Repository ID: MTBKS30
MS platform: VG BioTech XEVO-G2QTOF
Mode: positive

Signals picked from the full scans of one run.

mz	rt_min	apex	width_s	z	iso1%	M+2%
289.161	3.99	3.5e2	2	-	-	-
468.244	3.99	2.0e2	2	-	-	-
445.149	3.99	2.0e2	3	-	-	-
311.125	3.99	2.0e2	2	-	-	-
711.285	3.99	2.0e2	4	-	-	-
181.120	3.99	1.9e2	2	-	-	-
629.157	3.99	1.4e2	1	-	-	-
389.220	3.99	1.3e2	3	-	-	-
110.020	3.99	3.9e2	3	-	-	-
503.190	3.99	3.0e2	4	1	31	-
535.156	3.99	1.4e2	3	-	-	-
916.258	3.99	1.2e2	2	-	-	-
147.118	3.99	1.2e2	11	-	-	-
632.203	3.99	2.0e2	2	-	-	-
612.172	3.99	1.8e2	3	-	-	-
489.167	4.00	3.1e2	2	-	-	-
371.205	4.01	2.9e2	2	-	-	-
287.054	4.01	2.1e2	3	-	-	-
141.093	4.01	1.2e2	2	-	-	-
857.346	4.01	1.5e2	2	-	-	-
579.204	4.01	1.4e2	3	-	-	-
210.161	4.01	1.3e2	2	-	-	-
836.306	4.02	1.7e2	3	-	-	-
167.104	4.02	1.6e2	7	-	-	-
533.137	4.02	1.5e2	4	-	-	-
284.128	4.02	1.2e2	3	-	-	-
135.116	4.02	1.1e2	8	-	-	-
652.246	4.02	3.8e2	3	-	-	-
653.247	4.02	3.3e2	1	-	-	-
186.956	4.02	2.4e2	2	-	-	-
171.994	4.02	1.8e2	6	-	-	-
391.148	4.03	2.1e2	2	-	-	-
778.244	4.03	1.8e2	3	-	-	-
154.990	4.03	1.7e2	1	-	-	-
127.039	4.03	1.6e2	2	-	-	-
932.226	4.03	1.6e2	3	-	-	-
341.068	4.03	1.1e2	3	-	-	-
891.330	4.03	1.8e2	2	-	-	-
224.165	4.04	3.9e2	1	-	-	-
652.236	4.04	3.1e2	5	-	-	-
182.984	4.04	1.9e2	9	-	-	-
112.018	4.04	1.5e2	12	-	-	-
636.245	4.04	1.5e2	4	-	-	-
733.927	4.04	3.2e2	2	-	-	-
734.116	4.04	2.5e2	2	-	-	-
572.269	4.04	2.4e2	5	1	45	-
734.529	4.04	1.8e2	4	-	-	-
177.056	4.04	1.4e2	6	-	-	-
663.302	4.04	1.2e2	2	-	-	-
417.159	4.04	1.1e2	6	-	-	-
209.124	4.04	1.1e2	2	-	-	-
734.128	4.05	4.1e2	5	-	-	-
227.163	4.05	3.3e2	7	-	-	-
130.966	4.05	3.0e2	11	-	-	-
181.117	4.05	1.7e2	3	-	-	-
916.904	4.05	1.6e2	2	-	-	-
778.270	4.05	2.3e2	2	-	-	-
733.530	4.05	1.8e2	2	-	-	-
182.188	4.06	3.7e2	4	-	-	-
137.096	4.06	1.3e2	8	-	-	-
588.264	4.09	1.7e2	5	-	-	-
447.096	4.12	4.4e2	5	-	-	-
110.021	4.15	2.5e2	8	-	-	-
292.159	4.15	2.1e2	3	-	-	-
821.286	4.16	2.1e2	4	-	-	-
201.148	4.16	1.1e2	7	-	-	-
643.166	4.17	4.4e2	3	1	40	-
347.123	4.17	3.0e2	5	-	-	-
650.233	4.17	1.3e2	4	-	-	-
643.180	4.18	3.1e2	5	-	-	-
549.167	4.18	2.6e2	3	-	-	-
672.170	4.18	2.3e2	2	-	-	-
225.158	4.18	1.3e2	4	-	-	-
163.109	4.18	1.2e2	8	-	-	-
604.267	4.18	1.2e2	3	-	-	-
653.155	4.19	3.4e2	5	-	-	-
821.305	4.19	2.8e2	1	-	-	-
671.186	4.19	2.6e2	4	-	-	-
671.157	4.19	2.3e2	7	-	-	-
357.091	4.19	2.1e2	4	-	-	-
613.186	4.19	1.9e2	4	-	-	-
592.287	4.19	1.8e2	6	-	-	-
481.093	4.19	1.8e2	8	-	-	-
821.269	4.19	1.7e2	4	-	-	-
822.296	4.19	3.0e2	3	1	61	18
648.203	4.19	1.6e2	5	-	-	-
211.129	4.19	1.5e2	5	-	-	-
775.282	4.19	1.1e2	8	-	-	-
613.208	4.22	2.5e2	5	-	-	-
141.088	4.22	1.7e2	7	-	-	-
191.106	4.22	1.7e2	4	-	-	-
205.124	4.22	1.6e2	5	-	-	-
128.947	4.22	1.4e2	5	-	-	-
355.094	4.22	1.1e2	5	-	-	-
233.115	4.23	3.9e2	4	-	-	-
581.208	4.23	2.8e2	5	-	-	-
251.134	4.23	2.4e2	9	-	-	-
225.150	4.23	2.0e2	7	-	-	-
141.956	4.23	1.3e2	7	-	-	-
589.064	4.23	1.2e2	4	-	-	-
177.057	4.23	1.1e2	5	-	-	-
636.252	4.24	3.3e2	2	1	45	-
550.094	4.24	1.9e2	3	-	-	-
620.259	4.24	1.6e2	7	-	-	-
435.165	4.24	1.5e2	3	-	-	-
613.196	4.24	1.5e2	4	-	-	-
549.160	4.25	2.4e2	3	-	-	-
371.150	4.25	2.3e2	4	-	-	-
652.240	4.25	2.0e2	6	-	-	-
625.178	4.26	3.2e2	5	-	-	-
301.029	4.26	2.7e2	2	-	-	-
852.281	4.26	1.9e2	3	-	-	-
695.289	4.26	1.7e2	15	-	-	-
109.101	4.26	1.5e2	6	-	-	-
154.991	4.26	1.2e2	2	-	-	-
181.125	4.27	1.3e2	6	-	-	-
195.139	4.28	1.5e2	9	-	-	-
193.164	4.28	1.5e2	8	-	-	-
355.107	4.29	2.5e2	11	-	-	-
604.267	4.29	2.3e2	3	-	-	-
547.219	4.29	2.0e2	3	-	-	-
235.173	4.29	1.8e2	9	-	-	-
465.110	4.29	1.4e2	9	-	-	-
650.220	4.30	2.4e2	3	-	-	-
207.140	4.30	2.2e2	8	-	-	-
237.145	4.30	1.6e2	11	-	-	-
858.367	4.30	1.3e2	5	-	-	-
655.177	4.31	3.1e2	6	-	-	-
501.195	4.31	1.5e2	10	-	-	-
269.143	4.31	1.4e2	12	-	-	-
655.152	4.32	1.6e2	6	-	-	-
666.206	4.32	1.5e2	5	-	-	-
171.992	4.32	1.5e2	5	-	-	-
205.087	4.32	1.4e2	8	-	-	-
224.165	4.32	1.3e2	6	-	-	-
235.133	4.32	1.3e2	19	-	-	-
538.213	4.32	1.1e2	7	-	-	-
149.132	4.36	3.9e2	6	-	-	-
112.018	4.36	3.0e2	7	-	-	-
128.951	4.36	2.3e2	13	-	-	-
533.218	4.36	1.3e2	5	-	-	-
451.118	4.37	2.6e2	5	-	-	-
193.154	4.37	1.7e2	9	-	-	-
551.116	4.37	1.3e2	3	-	-	-
512.194	4.37	1.3e2	7	-	-	-
237.152	4.37	1.1e2	8	-	-	-
173.132	4.38	2.6e2	7	-	-	-
652.242	4.38	1.8e2	8	-	-	-
483.179	4.38	1.6e2	8	-	-	-
217.605	4.38	1.4e2	4	-	-	-
565.213	4.38	1.1e2	8	-	-	-
155.107	4.39	1.2e2	4	-	-	-
141.092	4.40	2.9e2	12	-	-	-
251.128	4.40	2.1e2	7	-	-	-
551.089	4.40	2.0e2	8	-	-	-
590.256	4.40	1.5e2	3	-	-	-
158.004	4.40	1.3e2	8	-	-	-
448.217	4.41	2.5e2	5	-	-	-
153.127	4.41	2.1e2	9	-	-	-
476.241	4.41	1.6e2	3	-	-	-
449.229	4.41	1.2e2	6	-	-	-
651.206	4.42	4.0e2	7	-	-	-
318.073	4.42	1.5e2	3	-	-	-
431.199	4.42	1.4e2	4	-	-	-
410.168	4.43	2.2e2	7	-	-	-
606.238	4.43	1.7e2	7	-	-	-
375.233	4.43	1.4e2	7	-	-	-
607.141	4.43	1.1e2	7	-	-	-
154.993	4.43	1.1e2	14	-	-	-
836.272	4.44	3.8e2	6	-	-	-
745.133	4.44	3.5e2	2	-	-	-
499.195	4.44	3.1e2	8	-	-	-
620.245	4.44	1.8e2	5	-	-	-
149.930	4.44	1.2e2	13	-	-	-
125.097	4.44	1.2e2	5	-	-	-
109.100	4.44	1.2e2	3	-	-	-
610.167	4.45	3.0e2	5	-	-	-
816.258	4.45	1.2e2	4	-	-	-
930.921	4.46	2.1e2	7	-	-	-
745.350	4.46	1.9e2	5	-	-	-
183.138	4.46	1.2e2	9	-	-	-
678.254	4.50	4.2e2	8	1	40	-
233.116	4.50	1.6e2	5	-	-	-
273.076	4.51	3.2e2	3	-	-	-
410.178	4.51	1.8e2	8	-	-	-
634.234	4.51	1.5e2	6	-	-	-
271.062	4.53	3.8e2	7	-	-	-
163.147	4.53	2.7e2	3	-	-	-
424.119	4.53	2.3e2	5	-	-	-
225.594	4.53	1.9e2	7	-	-	-
207.136	4.53	1.3e2	7	-	-	-
217.604	4.53	1.2e2	4	-	-	-
173.132	4.55	3.6e2	10	-	-	-
450.116	4.55	3.0e2	8	-	-	-
135.116	4.55	2.4e2	4	-	-	-
411.163	4.55	2.2e2	5	-	-	-
303.048	4.55	2.0e2	11	-	-	-
414.250	4.55	2.0e2	7	-	-	-
153.090	4.55	1.9e2	8	-	-	-
186.955	4.57	2.0e2	5	-	-	-
629.168	4.57	1.7e2	5	-	-	-
169.972	4.57	1.6e2	7	-	-	-
545.199	4.57	1.3e2	9	-	-	-
130.967	4.58	2.9e2	6	-	-	-
465.230	4.58	2.5e2	5	-	-	-
253.147	4.58	1.5e2	6	-	-	-
500.252	4.58	1.2e2	7	-	-	-
130.049	4.59	1.2e2	11	-	-	-
707.254	4.62	2.9e2	4	-	-	-
706.252	4.62	2.7e2	5	-	-	-
159.062	4.62	1.9e2	4	-	-	-
625.160	4.63	4.2e2	4	-	-	-
853.305	4.63	1.4e2	5	-	-	-
626.171	4.63	1.3e2	4	-	-	-
119.084	4.63	3.0e2	3	-	-	-
837.319	4.63	2.0e2	1	-	-	-
153.128	4.63	1.8e2	6	-	-	-
215.105	4.63	1.7e2	6	-	-	-
565.216	4.63	1.5e2	12	-	-	-
563.213	4.63	1.4e2	7	-	-	-
448.205	4.63	1.2e2	6	-	-	-
563.195	4.64	2.3e2	16	-	-	-
836.305	4.64	2.1e2	13	-	-	-
665.394	4.64	1.6e2	5	-	-	-
182.984	4.64	1.5e2	19	-	-	-
864.170	4.64	1.4e2	2	-	-	-
565.121	4.64	1.4e2	3	-	-	-
589.260	4.64	1.3e2	8	-	-	-
469.146	4.65	2.5e2	6	-	-	-
251.135	4.65	1.8e2	3	-	-	-
779.257	4.65	1.6e2	5	-	-	-
651.229	4.66	3.9e2	4	-	-	-
465.183	4.66	3.7e2	3	-	-	-
635.212	4.66	2.6e2	3	-	-	-
582.204	4.66	1.5e2	5	-	-	-
185.152	4.66	1.3e2	3	-	-	-
618.230	4.66	1.3e2	8	-	-	-
112.014	4.66	1.2e2	2	-	-	-
451.114	4.66	1.6e2	4	-	-	-
590.295	4.67	1.8e2	4	-	-	-
590.277	4.68	3.9e2	3	1	51	-
606.277	4.68	3.6e2	5	-	-	-
509.174	4.68	2.1e2	2	-	-	-
221.153	4.68	1.4e2	4	-	-	-
606.258	4.69	3.7e2	6	-	-	-
664.211	4.69	3.6e2	4	-	-	-
287.052	4.69	1.4e2	3	-	-	-
183.139	4.69	1.2e2	2	-	-	-
665.204	4.69	1.2e2	3	-	-	-
130.964	4.70	2.7e2	12	-	-	-
355.104	4.70	1.2e2	12	-	-	-
834.267	4.71	4.2e2	4	-	-	-
175.145	4.71	2.7e2	6	-	-	-
529.201	4.71	1.6e2	7	-	-	-
209.116	4.71	1.3e2	5	-	-	-
125.096	4.71	1.2e2	15	-	-	-
609.183	4.71	1.2e2	6	-	-	-
529.188	4.72	2.5e2	3	-	-	-
528.198	4.72	2.3e2	2	-	-	-
294.636	4.72	1.4e2	3	-	-	-
593.164	4.72	1.1e2	6	-	-	-
171.990	4.72	2.6e2	4	-	-	-
836.275	4.72	2.5e2	3	-	-	-
644.154	4.72	2.5e2	5	-	-	-
837.289	4.72	1.4e2	3	-	-	-
191.140	4.73	3.9e2	4	-	-	-
609.163	4.73	3.1e2	6	-	-	-
636.241	4.73	2.7e2	4	-	-	-
133.102	4.73	1.9e2	6	-	-	-
439.191	4.74	3.3e2	4	-	-	-
427.239	4.74	2.3e2	3	-	-	-
627.174	4.74	2.1e2	6	-	-	-
628.267	4.74	1.9e2	3	-	-	-
421.181	4.74	1.8e2	3	-	-	-
181.121	4.74	1.6e2	9	-	-	-
510.195	4.77	1.3e2	4	-	-	-
836.325	4.77	1.2e2	4	-	-	-
606.259	4.78	3.7e2	5	-	-	-
509.182	4.78	3.4e2	9	1	40	-
427.159	4.78	2.2e2	6	-	-	-
821.284	4.78	1.9e2	8	-	-	-
130.967	4.79	2.6e2	13	-	-	-
635.250	4.79	2.5e2	5	-	-	-
277.119	4.79	2.3e2	6	-	-	-
526.266	4.79	1.6e2	6	-	-	-
1104.431	4.79	1.6e2	2	-	-	-
286.136	4.79	1.4e2	6	-	-	-
509.171	4.80	3.7e2	6	-	-	-
837.303	4.80	2.8e2	8	-	-	-
625.171	4.80	1.8e2	4	-	-	-
572.257	4.82	1.9e2	5	1	36	-
184.983	4.82	1.5e2	5	-	-	-
664.262	4.82	1.4e2	4	-	-	-
543.769	4.85	2.8e2	4	-	-	-
449.231	4.85	1.8e2	9	-	-	-
620.266	4.85	1.4e2	5	-	-	-
553.248	4.86	4.1e2	4	-	-	-
467.241	4.86	2.5e2	7	-	-	-
169.976	4.86	2.5e2	8	-	-	-
569.242	4.86	2.2e2	6	-	-	-
207.157	4.86	2.0e2	5	-	-	-
553.230	4.86	1.4e2	6	-	-	-
519.212	4.86	1.4e2	13	-	-	-
311.228	4.86	1.1e2	8	-	-	-
627.187	4.87	1.7e2	6	-	-	-
621.259	4.87	1.7e2	8	-	-	-
840.331	4.87	1.1e2	5	-	-	-
602.242	4.90	2.5e2	4	-	-	-
627.171	4.90	2.3e2	5	-	-	-
501.214	4.91	3.5e2	5	-	-	-
610.160	4.91	2.2e2	5	-	-	-
630.189	4.91	2.0e2	6	-	-	-
323.260	4.91	1.4e2	6	-	-	-
689.246	4.92	2.9e2	4	-	-	-
133.100	4.92	4.3e2	2	-	-	-
581.213	4.92	3.6e2	3	-	-	-
321.245	4.92	2.4e2	4	-	-	-
137.096	4.92	1.6e2	3	-	-	-
630.217	4.92	1.4e2	5	-	-	-
209.154	4.93	4.2e2	10	-	-	-
502.262	4.93	3.0e2	2	-	-	-
496.175	4.93	1.7e2	4	-	-	-
509.169	4.93	1.7e2	4	-	-	-
158.003	4.93	1.4e2	7	-	-	-
611.181	4.94	3.7e2	3	-	-	-
545.206	4.94	3.4e2	3	-	-	-
717.304	4.94	2.2e2	2	-	-	-
186.955	4.94	1.6e2	3	-	-	-
573.200	4.94	1.4e2	3	-	-	-
495.176	4.95	3.1e2	5	-	-	-
112.017	4.95	3.0e2	3	-	-	-
527.180	4.95	2.8e2	4	-	-	-
350.148	4.95	2.5e2	4	-	-	-
339.255	4.95	2.1e2	2	-	-	-
171.993	4.95	1.6e2	4	-	-	-
650.203	4.95	1.5e2	2	-	-	-
128.949	4.95	1.5e2	8	-	-	-
555.178	4.95	1.4e2	4	-	-	-
549.122	4.95	3.3e2	2	-	-	-
130.964	4.95	2.5e2	4	-	-	-
629.186	4.95	2.3e2	8	-	-	-
90.507	4.95	2.0e2	1	-	-	-
153.129	4.95	1.4e2	11	-	-	-
582.207	4.95	1.4e2	2	-	-	-
513.216	4.95	1.2e2	4	-	-	-
459.220	4.96	1.8e2	3	-	-	-
155.107	4.96	1.7e2	3	-	-	-
163.045	4.96	1.6e2	2	-	-	-
195.141	4.96	1.5e2	6	-	-	-
137.093	4.96	1.1e2	2	-	-	-
111.521	4.96	1.1e2	3	-	-	-
449.111	4.97	3.4e2	9	-	-	-
182.984	4.97	2.8e2	2	-	-	-
195.134	4.97	1.9e2	4	-	-	-
225.149	4.97	1.5e2	2	-	-	-
581.192	4.97	1.2e2	2	-	-	-
563.181	4.97	1.1e2	2	-	-	-
211.168	4.98	2.7e2	3	-	-	-
630.284	4.98	2.0e2	2	-	-	-
510.188	4.98	1.6e2	3	-	-	-
149.932	4.98	1.2e2	6	-	-	-
565.183	4.99	2.3e2	2	-	-	-
662.241	4.99	2.0e2	3	-	-	-
447.218	4.99	1.2e2	3	-	-	-
604.250	4.99	2.1e2	3	-	-	-
450.106	4.99	1.5e2	2	-	-	-
128.953	4.99	1.5e2	3	-	-	-
591.149	4.99	1.5e2	2	-	-	-
493.189	4.99	1.3e2	7	-	-	-
533.194	5.00	1.3e2	5	-	-	-
806.300	5.00	1.3e2	2	-	-	-
563.203	5.00	2.9e2	9	-	-	-
153.128	5.00	2.8e2	6	-	-	-
449.104	5.00	2.6e2	19	-	-	-
595.174	5.00	1.7e2	6	-	-	-
171.150	5.00	1.7e2	8	-	-	-
663.248	5.00	1.1e2	4	-	-	-
154.989	5.00	1.1e2	6	-	-	-
565.172	5.01	2.4e2	4	-	-	-
577.178	5.01	2.2e2	8	-	-	-
581.196	5.01	1.7e2	8	-	-	-
175.146	5.05	2.0e2	12	-	-	-
666.194	5.06	3.6e2	8	-	-	-
1171.350	5.06	3.5e2	5	-	-	-
581.208	5.06	3.1e2	11	-	-	-
209.156	5.06	2.2e2	12	-	-	-
551.231	5.06	2.1e2	8	-	-	-
181.120	5.06	1.8e2	4	-	-	-
1172.373	5.06	1.8e2	5	-	-	-
667.207	5.06	1.6e2	8	-	-	-
720.098	5.06	1.3e2	5	-	-	-
251.166	5.06	1.3e2	13	-	-	-
630.282	5.08	2.5e2	5	-	-	-
225.148	5.08	2.1e2	11	-	-	-
548.205	5.08	1.8e2	5	-	-	-
765.124	5.08	1.7e2	13	-	-	-
123.118	5.08	1.5e2	6	-	-	-
467.242	5.09	3.1e2	7	-	-	-
515.232	5.09	2.5e2	4	-	-	-
763.152	5.09	2.2e2	6	-	-	-
